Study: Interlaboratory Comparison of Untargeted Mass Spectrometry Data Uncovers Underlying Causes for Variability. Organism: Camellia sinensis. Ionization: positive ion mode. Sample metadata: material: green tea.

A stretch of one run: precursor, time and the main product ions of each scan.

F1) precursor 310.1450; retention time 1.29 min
294.1245  4;
293.1199  21;
292.1184  100;
282.1324  8;
272.8829  4;
265.1261  13;
264.1239  74;
249.8746  7;
247.1126  5;
246.1133  15;
244.1043  4;
244.0905  5;
243.9010  5;
233.0462  4;
230.9149  16;
214.9457  6;
202.0887  4;
198.0937  4;
178.0889  25;
167.0878  5;
166.0870  38;
161.0665  13;
144.0759  5;
143.0589  9;
139.0398  4;
132.0823  25;
127.0438  7;
127.0357  6;
120.0812  39;
97.0277  8

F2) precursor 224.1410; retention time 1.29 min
167.0716  9;
166.0580  10;
165.0555  100;
141.9598  6;
121.0659  28;
97.9696  7;
93.0703  25;
79.0534  5

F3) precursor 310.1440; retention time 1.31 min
293.1243  16;
292.1197  100;
265.1262  10;
264.1241  80;
250.8748  8;
249.8738  4;
246.1129  11;
244.1046  5;
232.9111  7;
230.9176  17;
228.0988  6;
214.9483  6;
198.0945  6;
178.0862  29;
166.0873  24;
143.0583  7;
132.0822  25;
131.0532  8;
127.0405  10;
120.0806  19;
97.0299  9

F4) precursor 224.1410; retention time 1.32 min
177.0557  4;
166.0596  10;
165.9121  5;
165.0554  100;
150.9523  4;
141.9588  6;
121.0662  26;
97.9705  11;
93.0703  34;
91.0536  5;
79.0554  6;
58.0653  5

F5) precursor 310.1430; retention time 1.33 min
293.1207  16;
292.1185  100;
282.0952  6;
265.1287  17;
264.1217  49;
250.8768  16;
249.8760  7;
247.1088  9;
246.1141  16;
244.0930  11;
232.9155  6;
232.9005  6;
230.9236  7;
230.9086  6;
227.9333  6;
199.0974  5;
196.0882  4;
178.0873  23;
173.0814  6;
170.9131  7;
167.0889  8;
166.0874  51;
161.0700  10;
158.0843  5;
156.0801  5;
149.0201  17;
144.0813  8;
139.0422  6;
133.0824  5;
132.0825  8;
131.0535  4;
127.0396  6;
120.0813  30;
97.0281  12;
91.0557  4;
87.0307  6

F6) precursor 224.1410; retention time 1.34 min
167.9127  5;
166.0592  9;
165.0562  100;
141.9606  5;
137.9634  5;
121.0657  25;
119.0498  5;
101.9501  5;
97.9692  10;
93.0706  29;
79.0544  7

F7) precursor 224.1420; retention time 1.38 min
166.0575  12;
165.0550  100;
141.9625  9;
121.0653  19;
119.0507  4;
101.9498  7;
97.9697  10;
93.0701  25;
79.0549  7;
58.0647  5

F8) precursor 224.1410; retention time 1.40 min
166.0581  9;
165.0554  100;
141.9602  7;
122.0697  4;
121.0656  26;
101.9501  5;
97.9690  13;
93.0699  25;
79.0561  7

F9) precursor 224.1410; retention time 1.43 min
166.0585  13;
165.0555  100;
141.9603  8;
138.9696  5;
137.9644  6;
121.0657  31;
119.0515  6;
101.9494  6;
97.9699  15;
93.0703  28;
79.0540  13

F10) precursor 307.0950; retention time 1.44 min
289.0610  4;
249.8877  5;
249.8710  22;
247.8717  5;
232.8997  5;
231.9179  6;
230.9179  35;
228.9097  6;
207.0349  5;
200.9078  5;
184.9102  5;
181.0552  6;
181.0432  5;
169.0489  11;
163.0403  16;
151.0403  7;
144.0473  5;
140.0408  8;
139.0388  100

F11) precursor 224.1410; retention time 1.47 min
166.0602  7;
165.9152  5;
165.0556  100;
141.9604  9;
121.0654  25;
119.0495  5;
101.9519  5;
97.9697  14;
93.0708  30;
79.0555  8

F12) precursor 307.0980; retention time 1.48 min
251.9935  18;
250.9875  6;
249.8719  8;
233.9851  6;
230.9152  17;
223.0599  5;
205.9896  5;
181.0514  10;
164.9981  4;
163.0399  6;
151.0405  7;
140.0425  8;
139.0399  100

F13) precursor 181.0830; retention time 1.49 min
164.0650  11;
163.0620  100;
139.0705  6;
138.0673  67;
137.0831  47;
135.0674  21;
110.0717  17;
108.0562  13;
97.9694  12;
96.0559  6

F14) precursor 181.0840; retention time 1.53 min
170.0830  4;
164.0682  7;
163.0620  79;
163.0394  28;
153.0536  4;
141.9596  43;
138.0673  55;
137.0824  43;
135.0679  18;
135.0431  12;
122.0577  5;
113.9622  8;
110.0715  14;
108.0550  10;
100.9318  8;
98.9738  7;
98.9612  5;
97.9697  100;
95.9745  10;
56.9418  5

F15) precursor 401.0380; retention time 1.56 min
363.0034  4;
362.0074  7;
360.9982  37;
359.9925  100;
342.9934  8;
335.0067  19;
331.9933  7;
330.9904  21;
317.9804  10;
222.9665  6;
221.9631  14;
139.0380  7

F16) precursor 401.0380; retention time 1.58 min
363.0032  8;
361.9980  7;
361.0010  48;
359.9919  100;
358.9810  7;
343.0199  7;
342.9956  9;
341.9857  5;
339.0892  12;
335.0121  11;
331.9922  10;
330.9955  18;
322.9561  9;
317.9831  18;
314.9949  7;
313.9943  7;
304.7944  5;
297.0889  11;
296.9841  9;
288.9929  6;
261.0476  5;
251.1071  5;
250.1101  6;
248.9870  5;
239.9731  7;
226.0465  5;
221.9611  22;
201.0077  6;
194.9755  6;
185.0882  8;
175.1094  5;
167.0399  5;
158.9966  7;
153.0202  14;
139.0398  25;
110.1016  5

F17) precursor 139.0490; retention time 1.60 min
125.0277  4;
123.0464  7;
121.9732  15;
121.0757  17;
121.0305  21;
120.0257  14;
116.9713  5;
115.0566  8;
113.0440  4;
111.0442  29;
110.0721  6;
109.0785  6;
107.0012  5;
102.0142  84;
100.9579  42;
98.9840  58;
98.9619  100;
97.9908  5;
97.9685  10;
97.0432  10;
97.0320  13;
96.9581  9;
93.0344  10;
86.0046  14;
80.9713  9;
80.9418  15;
79.0274  5;
79.0189  6;
77.0004  6;
65.0394  7;
60.9874  17

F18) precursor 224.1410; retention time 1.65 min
166.0571  12;
165.0552  100;
141.9588  5;
122.0668  4;
121.0652  34;
97.9696  16;
93.0704  30;
91.0555  5;
83.0503  4;
79.0533  4

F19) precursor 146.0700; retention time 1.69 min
146.0666  29;
134.9211  15;
131.0498  9;
130.9707  8;
130.9616  9;
128.9505  6;
127.0576  9;
121.0654  4;
119.0732  5;
119.0486  26;
118.0654  100;
117.0614  12;
114.9874  17;
114.9703  5;
113.9628  4;
112.9561  39;
109.0488  5;
108.9648  5;
108.0424  4;
105.9811  8;
105.9563  21;
104.0143  5;
103.9572  17;
102.0914  5;
96.9616  43;
94.0403  5;
91.0560  30;
89.9408  50;
87.9437  5;
79.0244  5;
72.9362  6;
62.0179  7;
55.9339  4

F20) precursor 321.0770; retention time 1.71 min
305.0633  18;
303.0474  14;
275.0545  18;
269.0475  4;
257.0445  8;
247.0603  4;
233.0463  4;
229.0518  7;
183.0292  17;
163.0417  5;
155.0356  10;
153.0195  6;
151.0396  15;
140.0429  11;
139.0392  100;
127.0375  5;
125.0241  7

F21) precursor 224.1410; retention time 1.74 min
167.9143  4;
166.0602  6;
166.0488  10;
165.9111  5;
165.0555  100;
141.9602  6;
137.9662  4;
122.0689  4;
121.0655  28;
97.9692  10;
94.0753  6;
93.0706  22;
79.0553  7;
60.0807  4;
58.0647  4

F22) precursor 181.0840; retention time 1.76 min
141.9598  23;
125.0552  7;
124.0509  100;
113.9636  5;
100.9322  8;
98.9652  9;
97.9693  63;
96.0563  6

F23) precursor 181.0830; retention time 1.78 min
165.0171  6;
141.9590  44;
140.9590  6;
125.0518  4;
124.0516  71;
113.9644  10;
101.9535  4;
100.9315  11;
98.9755  4;
98.9635  8;
97.9692  100;
96.0568  8;
95.9733  9;
56.9425  7

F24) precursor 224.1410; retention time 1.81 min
170.0583  10;
166.0581  11;
165.0552  100;
142.0622  5;
121.0659  23;
97.9685  10;
93.0703  25;
79.0538  6

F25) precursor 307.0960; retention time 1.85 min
307.0961  8;
289.0705  6;
275.0580  8;
265.9790  9;
249.8743  10;
249.8613  5;
249.0371  9;
247.0591  7;
230.9166  23;
224.9513  4;
221.9866  9;
208.9827  5;
181.0478  9;
180.9628  7;
179.0397  4;
169.0679  14;
167.0322  5;
163.0408  10;
151.0462  5;
151.0356  5;
140.0406  7;
139.0398  100;
123.0454  5

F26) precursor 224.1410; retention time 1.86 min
166.0604  11;
165.0554  100;
141.9600  8;
121.0650  27;
119.0507  6;
97.9697  20;
94.0737  6;
93.0702  33;
79.0542  6

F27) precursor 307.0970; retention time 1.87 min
230.9172  6;
181.0506  10;
163.0405  9;
151.0389  5;
140.0435  10;
139.0401  100

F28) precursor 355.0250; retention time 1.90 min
343.9996  14;
342.9890  22;
336.9993  18;
318.0470  9;
317.9791  100;
316.9831  10;
315.9893  19;
314.9929  67;
313.0927  18;
300.9898  17;
296.9848  13;
292.9762  11;
289.0708  10;
277.0610  17;
272.9186  17;
261.0822  13;
258.9966  11;
248.9985  12;
247.0043  12;
245.9878  9;
234.9730  10;
233.0325  13;
217.0701  10;
210.9666  9;
207.0007  15;
192.0652  13;
184.8918  11;
179.9524  14;
177.0589  9;
174.0562  29;
164.9651  23;
145.0501  9;
140.0447  37;
139.0416  88;
137.0596  14;
103.0753  14

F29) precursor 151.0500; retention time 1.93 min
135.0448  7;
133.0296  52;
125.0616  8;
124.0495  10;
123.0451  84;
113.9644  100;
111.9694  5;
107.0507  6;
105.0327  5;
95.0493  9;
77.0395  5;
72.9376  46;
70.9423  4

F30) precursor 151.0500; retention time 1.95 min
133.0299  10;
123.0454  17;
113.9646  100;
111.9707  8;
72.9377  42

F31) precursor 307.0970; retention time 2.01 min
181.0504  11;
163.0398  11;
151.0400  5;
140.0438  10;
139.0400  100

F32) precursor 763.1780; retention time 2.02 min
595.1047  8;
591.1481  7;
459.0898  6;
444.0988  8;
443.0967  34;
426.0893  8;
425.0874  30;
318.0686  5;
317.0660  20;
306.0686  17;
305.0663  100;
299.0558  9;
289.0707  7;
288.0601  10;
287.0547  53;
277.0697  19;
275.0544  14;
263.0566  15;
179.0348  12;
155.0341  18;
151.0386  16;
139.0392  25;
127.0403  10

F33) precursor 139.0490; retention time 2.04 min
121.0286  15;
120.0476  4;
116.0070  8;
111.0450  25;
102.0134  100;
100.9574  24;
98.9853  58;
98.9623  77;
97.9710  4;
97.9615  5;
96.9616  6;
93.0345  23;
86.0034  10;
82.0171  4;
80.9744  5;
80.9473  5;
76.9973  5;
68.9966  5;
65.0378  8;
60.9852  6

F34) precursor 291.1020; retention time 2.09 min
207.0659  16;
165.0556  22;
147.0453  16;
140.0434  9;
139.0401  100;
123.0451  45

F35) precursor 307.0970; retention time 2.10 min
289.0721  5;
223.0582  4;
214.0760  9;
181.0490  10;
166.0857  11;
163.0410  13;
151.0422  8;
140.0441  8;
139.0399  100;
112.0770  16

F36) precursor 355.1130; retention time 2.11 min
329.0269  9;
316.0891  10;
316.0006  13;
315.0030  15;
314.9612  12;
313.9817  9;
309.0819  11;
299.1234  19;
286.9740  8;
285.1190  15;
283.0663  9;
259.1169  10;
254.8681  9;
248.9160  10;
247.9995  12;
230.0438  12;
229.1040  8;
212.0001  15;
207.0323  12;
198.0241  17;
193.0493  100;
189.0526  11;
176.9623  11;
175.0739  11;
169.9219  11;
163.0419  21;
163.0310  8;
156.0821  10;
153.0207  11;
151.0392  12;
139.0406  50;
137.0593  17;
136.9306  10;
133.0314  12;
130.9935  9;
112.0759  83

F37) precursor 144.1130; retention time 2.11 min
113.0799  7;
112.0765  100;
84.0814  31;
84.0451  24;
71.0496  16

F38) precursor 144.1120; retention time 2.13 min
119.0507  12;
113.0803  9;
112.0762  100;
103.9564  5;
102.0145  8;
91.0551  6;
84.0814  28;
84.0454  20;
71.0496  15

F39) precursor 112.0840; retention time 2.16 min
95.0240  14;
94.9349  10;
89.0366  12;
84.0785  13;
84.0443  100;
82.0558  13;
72.9385  44;
70.0292  13

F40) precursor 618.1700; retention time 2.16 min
485.0701  4;
472.0972  23;
471.0928  98;
453.0795  5;
321.0861  4;
321.0618  14;
320.0845  7;
319.0817  74;
307.0837  4;
302.0778  22;
301.0705  100;
279.0609  5;
196.0893  10;
195.0897  34;
163.0391  20;
153.0204  11;
151.0465  14;
151.0351  9;
148.0611  5;
147.0774  7;
139.0406  13
